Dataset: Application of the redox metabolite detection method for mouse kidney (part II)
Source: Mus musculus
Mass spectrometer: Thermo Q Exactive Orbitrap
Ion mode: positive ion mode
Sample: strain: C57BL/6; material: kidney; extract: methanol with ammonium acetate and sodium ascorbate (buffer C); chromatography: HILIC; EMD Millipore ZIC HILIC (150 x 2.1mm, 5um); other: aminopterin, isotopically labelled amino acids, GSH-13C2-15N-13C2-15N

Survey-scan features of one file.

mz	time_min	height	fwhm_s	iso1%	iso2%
658.248	9.62	1.2e5	10	-	-
285.090	9.62	1.2e5	12	-	-
240.604	9.62	9.0e4	9	-	-
101.060	9.62	7.2e4	9	-	-
337.089	9.62	6.2e4	15	-	-
175.071	9.65	7.4e5	13	-	-
545.129	9.65	4.7e5	10	-	-
288.119	9.65	4.5e5	19	-	-
523.147	9.65	4.4e5	10	-	-
148.108	9.65	4.0e5	15	-	-
703.575	9.65	3.5e5	61	-	-
326.171	9.65	3.3e5	13	-	-
314.182	9.65	2.6e5	13	-	-
734.569	9.65	2.5e5	41	50	-
567.111	9.65	2.5e5	7	-	-
288.105	9.65	2.3e5	10	-	-
195.123	9.65	2.2e5	37	-	-
425.145	9.65	2.2e5	7	-	-
113.000	9.65	2.2e5	13	-	-
118.056	9.65	2.1e5	7	-	-
226.084	9.65	2.0e5	28	-	-
226.038	9.65	1.9e5	18	-	-
148.049	9.65	1.8e5	18	-	-
157.080	9.65	1.8e5	32	-	-
480.114	9.65	1.6e5	10	-	-
333.165	9.65	1.6e5	12	-	-
408.162	9.65	1.5e5	9	-	-
368.425	9.65	1.4e5	46	-	-
559.095	9.65	1.1e5	13	-	-
286.176	9.65	1.0e5	12	-	-
228.111	9.65	9.8e4	7	-	-
208.191	9.65	7.8e4	18	-	-
363.169	9.67	5.9e5	12	-	-
393.040	9.67	5.3e5	12	-	-
420.332	9.67	5.2e5	312	-	-
260.027	9.67	4.7e5	13	-	-
266.123	9.67	4.5e5	13	-	-
170.092	9.67	4.4e5	50	-	-
450.061	9.67	3.6e5	18	-	-
131.034	9.67	3.6e5	18	-	-
439.142	9.67	3.6e5	9	-	-
101.034	9.67	3.5e5	6	-	-
301.150	9.67	3.1e5	22	-	-
184.181	9.67	2.5e5	85	-	-
731.388	9.67	2.0e5	25	-	-
211.056	9.67	1.5e5	12	-	-
250.051	9.67	1.4e5	13	-	-
401.063	9.67	1.4e5	7	-	-
178.131	9.67	1.4e5	40	-	-
338.119	9.67	1.1e5	10	-	-
339.065	9.67	1.1e5	10	-	-
241.154	9.67	9.9e4	21	-	-
295.113	9.67	9.4e4	16	-	-
113.107	9.70	6.9e5	92	-	-
470.144	9.70	4.0e5	12	-	-
194.085	9.70	3.7e5	68	-	-
111.092	9.70	3.6e5	108	-	-
347.156	9.70	3.5e5	12	-	-
347.085	9.70	3.5e5	12	-	-
152.049	9.70	3.4e5	12	-	-
562.095	9.70	3.0e5	13	-	-
130.055	9.70	2.8e5	9	-	-
261.155	9.70	2.5e5	13	-	-
317.083	9.70	2.4e5	10	-	-
176.055	9.70	1.9e5	28	-	-
220.081	9.70	1.6e5	13	-	-
186.016	9.70	1.4e5	7	-	-
427.219	9.70	1.3e5	9	-	-
361.139	9.70	1.3e5	6	-	-
186.007	9.70	1.2e5	10	-	-
407.080	9.70	1.2e5	7	-	-
204.018	9.70	1.2e5	12	-	-
144.138	9.70	1.2e5	29	-	-
260.124	9.70	1.1e5	15	-	-
85.028	9.70	1.0e5	25	-	-
119.058	9.72	6.9e5	19	-	-
254.019	9.72	6.5e5	13	-	-
329.149	9.72	5.0e5	16	-	-
475.083	9.72	2.8e5	10	-	-
116.107	9.72	2.4e5	28	-	-
629.136	9.72	2.2e5	13	-	-
568.185	9.72	2.1e5	15	-	-
426.183	9.72	1.8e5	13	-	-
427.151	9.72	1.6e5	13	-	-
227.034	9.72	1.6e5	15	-	-
546.166	9.72	1.6e5	9	-	-
89.107	9.72	1.3e5	28	-	-
110.057	9.72	1.2e5	12	-	-
213.160	9.72	1.0e5	25	-	-
222.079	9.74	6.0e5	13	-	-
148.069	9.74	4.8e5	12	-	-
333.117	9.74	3.9e5	13	-	-
148.011	9.74	2.7e5	18	-	-
200.164	9.74	2.0e5	22	-	-
690.138	9.74	1.9e5	7	-	-
294.040	9.74	1.9e5	18	-	-
161.128	9.74	1.3e5	21	-	-
104.107	9.74	8.5e4	13	-	-
184.008	9.77	3.8e5	7	-	-
146.165	9.77	3.7e5	37	-	-
101.035	9.77	3.5e5	13	-	-
668.157	9.77	3.2e5	9	-	-
262.103	9.77	3.1e5	12	-	-
391.284	9.77	2.8e5	38	29	-
353.108	9.77	2.8e5	10	-	-
308.160	9.77	2.6e5	10	-	-
130.061	9.77	2.1e5	22	-	-
409.154	9.77	1.9e5	15	-	-
167.154	9.77	9.6e4	7	-	-
184.060	9.79	5.3e5	13	-	-
184.089	9.79	4.4e5	13	-	-
340.028	9.79	4.0e5	19	-	-
311.160	9.79	3.0e5	15	-	-
320.037	9.79	2.9e5	13	-	-
346.197	9.79	2.5e5	15	-	-
232.118	9.79	1.9e5	67	-	-
255.134	9.79	1.4e5	21	-	-
72.081	9.79	1.4e5	57	-	-
100.076	9.79	1.1e5	49	-	-
217.061	9.79	1.1e5	10	-	-
423.075	9.82	3.5e5	10	-	-
263.087	9.82	3.4e5	22	-	-
775.135	9.82	2.8e5	12	-	-
407.115	9.82	2.7e5	10	-	-
443.093	9.82	2.5e5	10	-	-
74.024	9.82	2.0e5	13	-	-
797.115	9.82	1.7e5	12	-	-
157.134	9.82	1.7e5	125	-	-
120.089	9.82	1.2e5	15	-	-
183.078	9.82	1.2e5	28	-	-
198.085	9.82	1.1e5	12	-	-
117.091	9.82	9.1e4	15	-	-
73.064	9.82	9.1e4	16	-	-
172.170	9.82	8.0e4	32	-	-
427.107	9.84	7.7e5	10	-	-
118.064	9.84	6.5e5	10	-	-
285.119	9.84	4.5e5	16	-	-
118.066	9.84	3.9e5	6	-	-
417.187	9.84	3.1e5	13	-	-
187.001	9.84	3.1e5	10	-	-
410.059	9.84	2.8e5	12	-	-
86.096	9.84	2.5e5	16	-	-
156.042	9.84	2.5e5	10	-	-
441.176	9.84	1.7e5	7	-	-
139.018	9.84	1.4e5	57	-	-
188.997	9.84	1.3e5	10	-	-
71.073	9.84	1.2e5	15	-	-
141.091	9.84	9.3e4	28	-	-
215.114	9.84	9.0e4	14	-	-
103.956	9.84	9.0e4	24	-	-
389.239	9.87	6.6e5	12	23	-
582.061	9.87	4.9e5	18	22	-
222.029	9.87	4.5e5	13	-	-
263.049	9.87	4.4e5	13	-	-
412.113	9.87	3.8e5	13	-	-
339.108	9.87	3.4e5	12	-	-
395.161	9.87	2.5e5	15	-	-
743.145	9.87	2.0e5	9	-	-
214.082	9.87	2.0e5	16	-	-
232.986	9.87	1.8e5	10	-	-
113.060	9.87	1.1e5	9	-	-
388.076	9.87	9.1e4	9	-	-
151.112	9.87	8.8e4	25	-	-
806.567	9.87	8.4e4	9	-	-
389.121	9.89	1.5e5	10	-	-
104.107	9.89	1.4e5	10	-	-
432.041	9.89	1.3e5	10	-	-
82.014	9.89	1.3e5	43	-	-
155.010	9.89	1.1e5	12	-	-
167.155	9.89	9.9e4	6	-	-
210.196	9.92	5.5e5	146	-	-
182.165	9.92	5.1e5	105	-	-
531.137	9.92	4.7e5	13	25	-
230.991	9.92	4.5e5	13	-	-
499.240	9.92	4.4e5	15	-	-
144.065	9.92	3.5e5	18	-	-
345.105	9.92	3.5e5	14	-	-
252.108	9.92	2.2e5	16	-	-
400.051	9.92	2.0e5	7	-	-
139.055	9.92	1.9e5	15	-	-
306.129	9.92	1.8e5	13	-	-
272.089	9.92	1.6e5	12	-	-
171.100	9.92	1.3e5	66	-	-
364.073	9.92	1.3e5	9	-	-
436.074	9.92	1.2e5	7	-	-
407.269	9.92	1.2e5	57	-	-
436.342	9.92	1.1e5	59	-	-
251.185	9.92	1.1e5	17	-	-
70.065	9.92	8.3e4	12	-	-
130.086	9.92	6.3e4	9	-	-
271.103	9.94	6.1e5	17	16	-
328.125	9.94	3.6e5	15	-	-
190.047	9.94	3.3e5	13	-	-
74.024	9.94	2.4e5	10	-	-
416.054	9.94	2.3e5	6	-	-
388.998	9.94	1.7e5	10	-	-
302.063	9.94	1.6e5	19	-	-
116.071	9.94	1.3e5	46	-	-
384.036	9.94	1.1e5	6	-	-
113.071	9.94	1.0e5	15	-	-
364.063	9.94	8.9e4	6	-	-
643.093	9.94	8.2e4	11	-	-
213.160	9.94	8.2e4	10	-	-
180.110	9.94	7.6e4	12	-	-
200.184	9.94	7.4e4	15	-	-
292.114	9.97	6.3e5	15	-	-
345.035	9.97	4.5e5	10	-	-
321.093	9.97	3.6e5	20	-	-
356.087	9.97	3.3e5	9	-	-
367.016	9.97	3.3e5	10	-	-
216.985	9.97	2.5e5	18	-	-
314.096	9.97	1.8e5	10	-	-
296.161	9.97	1.2e5	12	-	-
450.006	9.97	1.2e5	15	-	-
381.187	9.97	1.0e5	16	-	-
329.182	9.97	1.0e5	14	-	-
399.235	9.97	9.1e4	13	-	-
278.087	9.97	8.5e4	13	-	-
250.998	9.99	3.0e5	17	-	-
253.008	9.99	2.2e5	16	-	-
468.017	9.99	2.0e5	12	-	-
622.033	9.99	1.9e5	9	-	-
272.980	9.99	1.3e5	12	-	-
321.165	9.99	1.2e5	16	-	-
504.180	9.99	1.2e5	9	-	-
251.069	9.99	1.2e5	73	-	-
164.074	9.99	9.5e4	8	-	-
342.140	9.99	6.3e4	7	-	-
218.079	10.01	4.5e5	12	-	-
360.150	10.01	4.5e5	28	-	-
355.074	10.01	3.8e5	26	-	-
315.130	10.01	2.2e5	10	-	-
145.061	10.01	1.4e5	15	-	-
243.109	10.01	1.4e5	8	-	-
276.166	10.01	1.3e5	15	-	-
358.123	10.01	1.2e5	13	-	-
458.081	10.01	1.1e5	7	-	-
150.112	10.01	9.0e4	14	-	-
262.140	10.01	7.3e4	9	-	-
403.232	10.01	6.4e4	10	-	-
178.071	10.05	7.7e5	12	-	-
293.098	10.05	6.3e5	17	-	-
450.019	10.05	5.8e5	17	-	-
246.156	10.05	4.9e5	28	-	-
310.113	10.05	4.3e5	13	-	-
336.140	10.05	2.0e5	16	-	-
482.198	10.05	1.9e5	15	-	-
339.070	10.05	1.8e5	14	-	-
497.057	10.05	1.4e5	8	-	-
519.039	10.05	1.4e5	8	-	-
115.123	10.05	1.3e5	88	-	-
388.182	10.05	1.3e5	25	-	-
302.182	10.05	1.0e5	11	-	-
294.027	10.09	3.0e5	15	-	-
97.029	10.09	2.0e5	15	-	-
307.150	10.09	1.5e5	15	-	-
297.034	10.09	1.3e5	10	-	-
373.173	10.09	1.2e5	9	-	-
272.124	10.09	1.1e5	8	-	-
216.098	10.09	1.1e5	17	-	-
358.136	10.09	1.0e5	12	-	-
249.144	10.09	1.0e5	17	-	-
413.041	10.09	8.5e4	11	-	-
483.151	10.09	8.1e4	10	-	-
273.156	10.09	8.0e4	9	-	-
491.032	10.09	7.2e4	11	-	-
249.063	10.12	6.7e5	17	-	-
347.025	10.12	6.2e5	15	-	-
348.213	10.12	5.9e5	15	19	-
337.079	10.12	4.7e5	13	19	-
212.043	10.12	4.6e5	13	-	-
164.055	10.12	3.7e5	18	-	-
345.142	10.12	3.6e5	13	-	-
256.102	10.12	3.5e5	17	-	-
281.149	10.12	3.3e5	15	-	-
322.066	10.12	3.3e5	14	-	-
238.092	10.12	3.2e5	18	-	-
284.197	10.12	3.1e5	130	-	-
202.107	10.12	2.7e5	13	-	-
276.106	10.12	2.2e5	13	-	-
559.095	10.12	1.9e5	14	-	-
284.053	10.12	1.7e5	15	-	-
350.156	10.12	1.3e5	11	-	-
213.016	10.12	1.2e5	11	-	-
228.018	10.12	1.1e5	27	-	-
822.560	10.12	1.1e5	11	-	-
315.059	10.12	1.1e5	13	-	-
704.579	10.12	9.9e4	13	-	-
193.143	10.12	8.7e4	69	-	-
339.103	10.12	8.4e4	15	-	-
296.043	10.12	8.0e4	19	-	-
288.119	10.12	6.8e4	24	-	-
169.122	10.12	5.9e4	11	-	-
146.980	10.16	3.7e5	182	-	-
298.101	10.16	3.6e5	11	-	-
188.055	10.16	3.5e5	13	-	-
327.086	10.16	2.7e5	17	-	-
138.055	10.16	2.5e5	17	-	-
288.155	10.16	2.4e5	15	-	-
277.116	10.16	2.3e5	15	-	-
142.050	10.16	1.7e5	15	-	-
405.009	10.16	1.5e5	13	-	-
319.161	10.16	1.4e5	9	-	-
206.079	10.16	1.3e5	13	-	-
193.054	10.16	1.1e5	17	-	-
332.138	10.16	1.0e5	15	-	-
625.116	10.16	1.0e5	9	-	-
168.066	10.16	1.0e5	9	-	-
360.061	10.16	9.2e4	9	-	-
245.562	10.16	8.6e4	13	-	-
314.075	10.16	8.4e4	11	-	-
264.039	10.16	8.4e4	11	-	-
286.176	10.16	8.1e4	9	-	-
172.170	10.16	8.1e4	69	-	-
361.208	10.16	7.9e4	11	-	-
342.214	10.16	7.3e4	11	-	-
226.180	10.16	7.1e4	43	-	-
90.055	10.16	6.0e4	11	-	-
511.097	10.19	5.8e5	13	20	-
357.123	10.19	3.9e5	22	-	-
320.109	10.19	3.2e5	17	-	-
228.071	10.19	3.0e5	23	-	-
652.053	10.19	2.8e5	15	-	-
428.177	10.19	2.7e5	15	-	-
420.163	10.19	2.5e5	22	-	-
112.050	10.19	2.3e5	13	-	-
615.155	10.19	1.8e5	13	-	-
324.059	10.19	1.5e5	13	-	-
227.063	10.19	1.4e5	11	-	-
332.045	10.19	1.1e5	17	-	-
322.124	10.19	1.0e5	13	-	-
242.078	10.19	9.6e4	9	-	-
347.192	10.19	8.4e4	9	-	-
113.060	10.19	7.5e4	13	-	-
156.029	10.19	6.8e4	9	-	-
196.133	10.19	6.7e4	15	-	-
337.000	10.19	6.5e4	11	-	-
320.034	10.23	5.8e5	22	-	-
450.158	10.23	2.7e5	15	-	-
336.008	10.23	1.8e5	19	-	-
305.145	10.23	1.7e5	15	-	-
333.202	10.23	1.6e5	13	-	-
260.053	10.23	1.4e5	15	-	-
172.072	10.23	1.3e5	19	-	-
330.202	10.23	1.3e5	11	-	-
385.147	10.23	1.0e5	11	-	-
281.116	10.23	9.8e4	11	-	-
441.019	10.23	9.1e4	15	-	-
148.080	10.23	9.1e4	15	-	-
235.056	10.23	8.4e4	11	-	-
333.166	10.23	8.1e4	11	-	-
423.008	10.23	7.2e4	9	-	-
210.007	10.23	7.0e4	15	-	-
360.362	10.23	6.1e4	11	-	-
131.034	10.23	5.5e4	9	-	-
282.118	10.27	3.4e5	15	-	-
357.081	10.27	1.9e5	13	-	-
469.018	10.27	1.0e5	19	-	-
254.087	10.27	9.8e4	9	-	-
270.982	10.27	8.2e4	9	-	-
382.990	10.27	8.0e4	11	-	-
126.103	10.30	6.6e5	26	-	-
255.008	10.30	5.3e5	22	-	-
303.166	10.30	4.7e5	13	-	-
365.105	10.30	3.9e5	29	-	-
337.088	10.30	3.8e5	17	-	-
527.159	10.30	3.3e5	22	22	-
318.129	10.30	2.6e5	20	-	-
371.229	10.30	2.2e5	13	-	-
277.046	10.30	2.0e5	13	-	-
236.998	10.30	1.8e5	26	-	-
174.998	10.30	1.6e5	24	-	-
375.224	10.30	1.6e5	15	-	-
544.458	10.30	1.6e5	125	-	-
276.155	10.30	1.4e5	15	-	-
248.124	10.30	1.4e5	22	-	-
304.100	10.30	1.3e5	13	-	-
226.056	10.30	1.1e5	15	-	-
352.081	10.30	1.0e5	21	-	-
295.150	10.30	9.8e4	15	-	-
215.016	10.30	9.8e4	17	-	-
301.151	10.30	9.8e4	11	-	-
230.027	10.30	9.6e4	24	-	-
275.087	10.30	9.2e4	15	-	-
286.095	10.30	9.0e4	20	-	-
304.150	10.30	8.9e4	11	-	-
376.172	10.30	8.9e4	9	-	-
248.160	10.30	8.5e4	15	-	-
303.112	10.30	8.5e4	9	-	-
206.066	10.30	8.3e4	13	-	-
374.063	10.30	7.6e4	9	-	-
317.146	10.30	7.5e4	26	-	-
367.121	10.30	7.4e4	9	-	-
332.193	10.30	7.3e4	9	-	-
193.008	10.30	7.1e4	17	-	-
116.107	10.30	7.0e4	17	-	-
167.154	10.30	7.0e4	48	-	-
209.003	10.30	6.7e4	9	-	-
217.191	10.30	6.6e4	9	-	-
336.087	10.30	6.4e4	11	-	-
